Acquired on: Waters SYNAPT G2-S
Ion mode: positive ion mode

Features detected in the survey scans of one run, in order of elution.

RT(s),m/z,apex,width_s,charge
779,837.2365,8.0e2,65,-
779,307.0474,7.5e2,128,-
779,158.9512,6.8e2,52,-
779,334.3383,6.1e2,61,-
779,324.3273,4.9e2,36,-
779,225.1461,4.3e2,81,-
779,198.9187,3.8e2,90,-
784,121.0396,7.5e2,291,-
784,356.0657,6.3e2,32,-
784,223.0453,6.1e2,161,-
784,182.9898,5.0e2,65,-
784,163.0748,4.4e2,68,-
784,298.1999,3.7e2,33,-
784,399.2462,3.5e2,32,-
784,153.0914,3.4e2,50,-
784,206.1378,3.2e2,41,-
784,227.2006,2.9e2,60,-
787,124.0875,9.6e2,36,-
787,343.2943,7.2e2,130,-
787,195.1574,6.7e2,36,-
787,401.2364,6.6e2,93,-
787,556.4397,5.1e2,73,-
787,139.1231,4.4e2,73,-
787,550.3408,4.2e2,88,-
787,157.0421,4.1e2,20,-
787,235.9122,3.9e2,80,-
787,343.0162,3.6e2,25,-
787,375.9983,2.8e2,36,-
787,613.1507,2.6e2,45,-
787,644.4930,2.5e2,41,-
787,723.5057,2.3e2,45,-
792,206.0358,6.2e2,90,-
792,613.1813,5.5e2,21,-
792,354.2841,4.0e2,65,-
792,292.1906,3.7e2,36,-
792,129.1019,3.2e2,25,-
792,270.1360,3.0e2,40,-
792,224.0955,2.9e2,23,-
792,187.1260,2.1e2,32,-
795,173.9883,1.0e3,176,-
